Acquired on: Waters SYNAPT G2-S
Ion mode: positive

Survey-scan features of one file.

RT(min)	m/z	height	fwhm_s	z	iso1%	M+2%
2.13	351.068	2.7e3	25	-	-	-
2.13	271.098	2.7e3	25	-	-	-
2.13	443.152	2.4e3	54	-	-	-
2.13	383.095	2.2e3	34	-	-	-
2.13	145.102	2.2e3	94	-	-	-
2.13	107.086	2.1e3	61	-	-	-
2.13	206.081	1.7e3	41	-	-	-
2.13	413.104	1.6e3	24	-	-	-
2.13	131.086	1.6e3	90	-	-	-
2.13	175.112	1.2e3	86	-	-	-
2.19	267.083	2.3e3	34	-	-	-
2.19	151.112	2.3e3	45	-	-	-
2.19	121.102	2.0e3	62	-	-	-
2.19	205.123	1.4e3	69	-	-	-
2.33	355.134	2.5e3	21	-	-	-
2.33	265.142	2.0e3	32	-	-	-
2.33	332.076	1.9e3	25	-	-	-
2.33	369.115	1.9e3	29	-	-	-
2.33	192.104	1.8e3	66	-	-	-
2.33	185.024	1.7e3	25	-	-	-
2.33	179.107	1.7e3	21	-	-	-
2.41	353.084	2.3e3	70	-	-	-
2.41	255.120	1.6e3	54	-	-	-
2.41	335.147	1.0e3	20	-	-	-
2.47	283.152	2.6e3	37	-	-	-
2.47	291.120	1.9e3	20	-	-	-
2.53	351.141	2.4e3	32	-	-	-
2.53	195.100	2.2e3	20	-	-	-
2.53	413.178	2.2e3	36	-	-	-
2.53	231.101	2.2e3	20	-	-	-
2.53	453.172	1.9e3	49	-	-	-
2.53	405.116	1.8e3	41	-	-	-
2.53	299.091	1.5e3	29	-	-	-
2.53	187.111	1.3e3	17	-	-	-
2.61	205.085	2.5e3	58	-	-	-
2.61	399.164	2.3e3	20	-	-	-
2.61	245.079	1.8e3	20	-	-	-
2.61	237.110	1.2e3	20	-	-	-
2.61	161.133	8.9e2	52	-	-	-
2.67	365.120	2.6e3	37	-	-	-
2.67	234.082	2.1e3	32	-	-	-
2.67	152.986	1.8e3	29	-	-	-
2.67	189.127	1.7e3	37	-	-	-
2.67	141.018	1.0e3	32	-	-	-
2.67	201.956	9.9e2	126	-	-	-
2.75	163.112	1.2e3	46	-	-	-
2.81	279.093	1.3e3	20	-	-	-
2.81	280.116	9.0e2	50	-	-	-
2.89	281.136	2.7e3	29	-	-	-
2.89	239.059	2.7e3	32	-	-	-
2.89	197.080	2.2e3	17	-	-	-
2.89	235.095	1.8e3	29	-	-	-
2.89	343.137	1.5e3	32	-	-	-
2.89	194.118	1.5e3	41	-	-	-
2.95	189.090	2.5e3	20	-	-	-
2.95	161.096	2.3e3	17	-	-	-
2.95	253.142	2.2e3	20	-	-	-
2.95	217.123	1.2e3	45	-	-	-
2.95	261.072	9.5e2	17	-	-	-
2.95	171.080	6.4e2	37	-	-	-
3.01	201.125	2.1e3	45	-	-	-
3.01	311.182	2.0e3	20	-	-	-
3.01	411.163	1.7e3	25	-	-	-
3.01	251.163	1.4e3	24	-	-	-
3.01	229.082	1.4e3	17	-	-	-
3.01	301.125	1.3e3	29	-	-	-
3.01	122.029	1.2e3	37	-	-	-
3.01	288.125	1.1e3	37	-	-	-
3.01	389.117	9.4e2	32	-	-	-
3.01	182.058	8.7e2	62	-	-	-
3.01	414.269	7.3e2	53	-	-	-
3.09	217.084	2.3e3	33	-	-	-
3.09	287.124	1.7e3	20	-	-	-
3.09	173.096	1.3e3	52	-	-	-
3.09	289.105	8.5e2	44	-	-	-
3.09	141.071	8.4e2	62	-	-	-
3.15	247.132	2.6e3	25	-	-	-
3.15	202.067	2.3e3	32	-	-	-
3.15	465.171	2.1e3	24	-	-	-
3.15	329.156	1.4e3	25	-	-	-
3.15	173.133	1.2e3	66	-	-	-
3.15	403.133	9.8e2	49	-	-	-
3.15	136.048	6.3e2	25	-	-	-
3.15	203.143	6.0e2	32	-	-	-
3.23	285.131	2.7e3	25	-	-	-
3.23	146.060	1.7e3	24	-	-	-
3.23	207.068	1.2e3	33	-	-	-
3.23	293.100	9.9e2	33	-	-	-
3.23	245.079	9.0e2	53	-	-	-
3.23	217.031	7.6e2	25	-	-	-
3.23	429.113	7.3e2	24	-	-	-
3.23	357.187	5.8e2	32	-	-	-
3.29	305.185	2.7e3	20	-	-	-
3.29	233.153	1.7e3	17	-	-	-
3.29	295.095	1.6e3	20	-	-	-
3.29	361.184	1.3e3	17	-	-	-
3.29	313.105	9.5e2	42	-	-	-
3.37	450.175	2.4e3	28	-	-	-
3.37	161.060	2.3e3	20	-	-	-
3.37	455.224	2.1e3	28	-	-	-
3.37	282.131	1.5e3	40	-	-	-
3.37	315.126	1.4e3	44	-	-	-
3.43	195.136	2.7e3	12	-	-	-
3.43	521.219	1.8e3	28	-	-	-
3.43	229.142	1.1e3	32	-	-	-
3.48	129.067	2.6e3	20	-	-	-
3.48	307.151	1.6e3	20	-	-	-
3.48	309.167	1.6e3	24	-	-	-
3.48	416.075	1.3e3	25	-	-	-
3.48	110.976	4.4e2	37	-	-	-
3.56	231.100	2.6e3	28	-	-	-
3.56	231.137	2.4e3	33	-	-	-
3.56	529.223	2.2e3	24	-	-	-
3.56	326.196	1.9e3	32	-	-	-
3.56	203.106	1.6e3	28	-	-	-
3.56	394.196	9.2e2	37	-	-	-
3.56	261.110	8.9e2	40	-	-	-
3.56	413.180	6.1e2	33	-	-	-
3.56	411.235	3.8e2	37	-	-	-
3.62	267.157	2.3e3	28	-	-	-
3.62	355.173	2.2e3	17	-	-	-
3.62	121.102	2.2e3	28	-	-	-
3.62	507.185	1.7e3	20	-	-	-
3.62	153.055	1.6e3	21	-	-	-
3.62	189.091	1.5e3	21	-	-	-
3.62	283.152	1.3e3	20	-	-	-
3.62	271.097	7.1e2	32	-	-	-
3.62	141.984	6.1e2	69	-	-	-
3.62	214.986	5.8e2	40	-	-	-
3.70	405.113	2.6e3	21	-	-	-
3.70	137.060	2.5e3	28	-	-	-
3.70	273.112	1.8e3	21	-	-	-
3.70	259.097	1.3e3	40	-	-	-
3.70	343.137	1.2e3	21	-	-	-
3.70	195.100	1.1e3	37	-	-	-
3.70	147.044	7.0e2	24	-	-	-
3.76	191.143	2.7e3	25	-	-	-
3.76	271.152	2.5e3	32	-	-	-
3.76	443.154	1.9e3	28	-	-	-
3.76	173.133	1.4e3	12	-	-	-
3.76	109.065	8.9e2	32	-	-	-
3.76	309.133	7.0e2	28	-	-	-
3.76	138.964	4.7e2	52	-	-	-
3.84	221.079	2.6e3	24	-	-	-
3.84	136.931	1.4e3	175	-	-	-
3.84	335.145	9.7e2	77	-	-	-
3.84	252.129	6.9e2	45	-	-	-
3.84	295.116	4.8e2	17	-	-	-
3.90	247.094	1.1e3	20	-	-	-
3.90	339.141	6.6e2	28	-	-	-
3.96	217.123	4.9e2	28	-	-	-
3.96	331.116	4.8e2	24	-	-	-
4.04	133.065	2.7e3	17	-	-	-
4.04	221.115	2.7e3	24	-	-	-
4.04	140.069	2.3e3	145	-	-	-
4.04	455.189	2.1e3	28	-	-	-
4.04	287.089	1.7e3	24	-	-	-
4.04	279.156	1.3e3	12	-	-	-
4.04	281.070	1.1e3	12	-	-	-
4.04	175.148	1.1e3	21	-	-	-
4.04	182.058	6.7e2	44	-	-	-
4.04	263.126	4.8e2	28	-	-	-
4.09	355.172	2.6e3	21	-	-	-
4.09	287.203	2.3e3	37	-	-	-
4.09	237.110	1.7e3	62	-	-	-
4.09	207.138	1.2e3	21	-	-	-
4.09	257.135	9.5e2	17	-	-	-
4.09	309.175	4.3e2	48	-	-	-
4.17	219.137	2.6e3	17	-	-	-
4.17	223.133	2.3e3	28	-	-	-
4.17	123.081	2.3e3	35	-	-	-
4.17	141.019	2.0e3	37	-	-	-
4.17	337.162	1.9e3	20	-	-	-
4.17	163.112	1.7e3	37	-	-	-
4.17	171.080	1.6e3	24	-	-	-
4.17	143.086	1.5e3	33	-	-	-
4.17	351.141	1.3e3	24	-	-	-
4.17	201.127	1.2e3	48	-	-	-
4.17	183.116	1.2e3	37	-	-	-
4.17	353.158	9.6e2	48	-	-	-
4.17	115.039	9.1e2	28	-	-	-
4.17	435.123	8.3e2	21	-	-	-
4.17	209.084	7.3e2	37	-	-	-
4.17	159.081	7.0e2	53	-	-	-
4.17	203.143	5.8e2	40	-	-	-
4.23	226.144	2.5e3	20	-	-	-
4.23	177.128	1.8e3	33	-	-	-
4.31	233.153	2.0e3	28	-	-	-
4.31	340.153	1.1e3	28	-	-	-
4.31	287.100	8.7e2	57	-	-	-
4.31	442.094	7.6e2	24	-	-	-
4.37	301.162	2.3e3	20	-	-	-
4.37	241.073	2.1e3	24	-	-	-
4.37	159.117	1.8e3	32	-	-	-
4.37	387.162	1.6e3	20	-	-	-
4.37	382.070	1.6e3	28	-	-	-
4.37	284.071	1.5e3	20	-	-	-
4.37	203.069	1.5e3	20	-	-	-
4.37	232.998	1.4e3	25	-	-	-
4.37	393.146	1.3e3	20	-	-	-
4.37	196.976	6.1e2	110	-	-	-
4.37	110.976	5.4e2	28	-	-	-
4.37	129.070	5.3e2	20	-	-	-
4.37	195.088	4.9e2	80	-	-	-
4.43	163.076	2.2e3	15	-	-	-
4.43	147.117	1.9e3	28	-	-	-
4.43	191.144	1.5e3	12	-	-	-
4.43	175.112	1.2e3	37	-	-	-
4.43	157.102	9.8e2	37	-	-	-
4.43	196.913	4.8e2	80	-	-	-
4.51	211.132	2.5e3	20	-	-	-
4.51	308.153	1.3e3	21	-	-	-
4.51	209.940	9.6e2	150	-	-	-
4.51	123.117	5.2e2	28	-	-	-
4.51	131.951	4.2e2	72	-	-	-
4.51	309.081	4.2e2	20	-	-	-
4.51	245.080	4.0e2	25	-	-	-
4.57	373.147	2.2e3	52	-	-	-
4.57	147.081	1.9e3	12	-	-	-
4.57	293.149	1.5e3	12	-	-	-
4.57	218.928	1.0e3	113	-	-	-
4.57	307.152	7.9e2	28	-	-	-
4.57	159.957	7.3e2	113	-	-	-
4.57	114.971	6.4e2	158	-	-	-
4.57	209.928	5.5e2	85	-	-	-
4.57	268.096	5.0e2	21	-	-	-
4.65	165.091	1.6e3	53	-	-	-
4.65	239.061	1.2e3	28	-	-	-
4.65	201.164	5.3e2	40	-	-	-
4.65	282.222	2.8e2	51	-	-	-
4.71	307.116	1.9e3	25	-	-	-
4.71	208.944	1.5e3	101	-	-	-
4.71	291.157	1.5e3	16	-	-	-
4.71	411.197	1.3e3	28	-	-	-
4.71	269.911	8.3e2	61	-	-	-
4.71	239.957	4.2e2	76	-	-	-
4.71	188.938	4.1e2	28	-	-	-
4.71	103.956	3.3e2	60	-	-	-
4.71	247.893	3.2e2	25	-	-	-
4.71	237.936	3.1e2	20	-	-	-
4.78	325.069	2.0e3	23	-	-	-
4.78	318.228	1.5e3	23	-	-	-
4.78	250.900	1.4e3	121	-	-	-
4.78	137.061	1.4e3	20	-	-	-
4.78	125.987	1.1e3	199	-	-	-
4.78	469.172	8.4e2	20	-	-	-
4.78	171.150	7.8e2	170	-	-	-
4.78	181.933	7.6e2	121	-	-	-
4.78	453.176	6.8e2	33	-	-	-
4.78	295.164	6.7e2	40	-	-	-
4.78	287.916	5.6e2	61	-	-	-
4.84	167.918	1.4e3	166	-	-	-
4.84	286.922	1.3e3	20	-	-	-
4.84	370.223	1.2e3	15	-	-	-
4.84	138.964	8.2e2	64	-	-	-
4.84	371.202	6.2e2	28	-	-	-
4.84	271.206	5.8e2	28	-	-	-
4.90	191.107	2.3e3	15	-	-	-
4.90	149.096	1.9e3	15	-	-	-
4.90	383.131	1.6e3	20	-	-	-
4.90	284.090	1.5e3	20	-	-	-
4.90	121.102	1.4e3	20	-	-	-
4.90	173.097	1.2e3	28	-	-	-
4.90	131.086	1.2e3	28	-	-	-
4.90	401.177	1.1e3	12	-	-	-
4.90	195.066	9.6e2	25	-	-	-
4.90	309.937	7.7e2	106	-	-	-
4.90	411.235	5.1e2	20	-	-	-
4.90	185.116	3.0e2	28	-	-	-
4.98	184.885	4.2e2	56	-	-	-
4.98	357.840	2.3e2	28	-	-	-
5.04	131.050	2.0e3	25	-	-	-
5.04	245.894	1.7e3	105	-	-	-
5.04	151.923	1.1e3	138	-	-	-
5.04	102.014	8.7e2	199	-	-	-
5.04	214.918	8.3e2	85	-	-	-
5.04	227.884	4.4e2	48	-	-	-
5.04	149.907	4.3e2	61	-	-	-
5.04	179.918	4.0e2	76	-	-	-
5.04	111.969	4.0e2	56	-	-	-
5.04	309.127	3.4e2	28	-	-	-
5.04	223.906	3.2e2	36	-	-	-
5.12	385.146	2.3e3	16	-	-	-
5.12	130.967	1.1e3	150	-	-	-
5.12	445.144	8.1e2	20	-	-	-
5.12	158.962	8.0e2	178	-	-	-
5.12	117.935	7.2e2	88	-	-	-
5.12	249.078	5.7e2	36	-	-	-
5.12	191.933	4.4e2	56	-	-	-
5.12	431.129	3.9e2	64	-	-	-
5.12	193.917	3.6e2	56	-	-	-
5.12	201.887	2.6e2	23	-	-	-
5.12	246.894	2.4e2	63	-	-	-
5.17	229.122	2.4e3	20	-	-	-
5.17	297.167	2.3e3	32	-	-	-
5.17	123.081	2.2e3	33	-	-	-
5.17	233.078	1.9e3	20	-	-	-
5.17	175.076	1.4e3	28	-	-	-
5.17	267.055	1.3e3	23	-	-	-
5.17	153.022	9.8e2	33	-	-	-
5.17	192.949	9.8e2	162	-	-	-
5.17	179.990	6.6e2	137	-	-	-
5.17	149.060	6.3e2	28	-	-	-
5.17	221.077	4.4e2	32	-	-	-
5.25	133.065	2.2e3	23	-	-	-
5.25	239.060	2.2e3	15	-	-	-
5.25	337.073	1.8e3	16	-	-	-
5.25	254.024	1.5e3	20	-	-	-
5.25	341.120	1.5e3	28	-	-	-
5.25	351.105	1.2e3	25	-	-	-
5.25	107.050	5.6e2	25	-	-	-
5.25	359.167	5.4e2	33	-	-	-
5.25	150.915	5.4e2	69	-	-	-
5.25	115.040	5.1e2	25	-	-	-
5.25	288.920	4.3e2	32	-	-	-
5.25	199.181	2.6e2	28	-	-	-
5.31	331.209	1.1e3	25	-	-	-
5.31	236.939	9.2e2	137	-	-	-
5.31	195.070	7.1e2	32	-	-	-
5.31	141.959	6.4e2	162	-	-	-
5.31	225.146	6.3e2	28	-	-	-
5.31	116.976	4.8e2	88	-	-	-
5.37	191.941	1.7e3	85	-	-	-
5.37	159.078	5.9e2	23	-	-	-
5.37	156.890	4.7e2	56	-	-	-
5.37	177.957	3.6e2	36	-	-	-
5.45	159.117	2.4e3	16	-	-	-
5.45	147.117	2.1e3	16	-	-	-
5.45	185.133	1.9e3	28	-	-	-
5.45	249.148	1.9e3	16	-	-	-
5.45	305.186	1.7e3	28	-	-	-
5.45	247.096	1.5e3	25	-	-	-
5.45	112.956	1.2e3	178	-	-	-
5.45	137.097	9.3e2	40	-	-	-
5.45	189.127	8.0e2	15	-	-	-
5.45	187.150	4.7e2	28	-	-	-
5.45	135.994	3.2e2	28	-	-	-
5.51	425.142	2.2e3	33	1	28	-
5.51	187.126	3.3e2	25	-	-	-
5.59	211.132	1.4e3	37	-	-	-
5.59	144.992	1.1e3	182	-	-	-
5.59	415.157	8.0e2	37	-	-	-
5.59	142.967	5.6e2	153	-	-	-
5.64	367.170	2.3e3	28	-	-	-
5.64	486.231	2.0e3	28	-	-	-
5.64	273.167	1.2e3	32	-	-	-
5.64	579.260	6.2e2	28	-	-	-
5.72	207.102	2.6e3	15	-	-	-
5.84	472.156	2.5e3	37	-	-	-
5.84	509.272	1.9e3	20	-	-	-
5.84	485.198	1.4e3	20	-	-	-
5.84	473.197	1.2e3	25	-	-	-
5.84	185.115	5.6e2	28	-	-	-
5.84	277.106	5.1e2	20	-	-	-
5.92	214.987	2.2e3	50	-	-	-
5.92	261.073	1.7e3	25	-	-	-
5.92	187.112	1.6e3	38	-	-	-
5.92	196.976	1.5e3	49	-	-	-
5.92	152.987	1.1e3	20	-	-	-
5.92	308.146	8.1e2	24	-	-	-
5.98	409.183	2.5e3	13	-	-	-
5.98	324.181	2.0e3	29	-	-	-
5.98	422.184	1.8e3	25	-	-	-
5.98	217.122	1.6e3	46	-	-	-
5.98	209.116	1.2e3	29	-	-	-
6.06	221.154	2.5e3	67	-	-	-
6.06	479.186	2.4e3	67	-	-	-
6.06	513.193	2.3e3	21	-	-	-
6.06	223.096	2.1e3	25	-	-	-
6.06	203.143	1.5e3	72	-	-	-
6.06	322.200	1.4e3	37	-	-	-
6.06	205.123	1.1e3	90	-	-	-
6.06	379.173	1.1e3	34	-	-	-
6.06	159.080	1.0e3	25	-	-	-
6.12	291.619	1.9e3	13	-	-	-
6.12	215.143	1.5e3	42	-	-	-
6.12	165.055	1.4e3	53	-	-	-
6.12	535.214	1.2e3	29	-	-	-
6.12	217.105	9.6e2	207	-	-	-
6.12	370.129	7.6e2	42	-	-	-
6.20	429.173	2.2e3	29	-	-	-
6.20	227.179	2.2e3	26	-	-	-
6.20	157.102	1.9e3	92	-	-	-
6.20	219.138	1.8e3	58	-	-	-
6.20	141.070	1.8e3	63	-	-	-
6.20	303.229	1.6e3	33	-	-	-
6.20	155.086	1.6e3	38	-	-	-
6.20	185.132	1.5e3	67	-	-	-
6.20	163.112	1.3e3	72	-	-	-
6.20	153.070	1.1e3	51	-	-	-
6.20	233.078	7.3e2	41	-	-	-
6.26	273.220	2.6e3	29	-	-	-
6.26	213.164	2.5e3	21	-	-	-
6.26	128.063	2.4e3	67	-	-	-
6.26	118.066	2.3e3	67	-	-	-
6.26	129.069	2.1e3	80	-	-	-
6.26	169.102	1.8e3	45	-	-	-
6.26	211.148	1.8e3	29	-	-	-
6.26	171.117	1.8e3	29	-	-	-
6.26	239.164	1.7e3	46	-	-	-
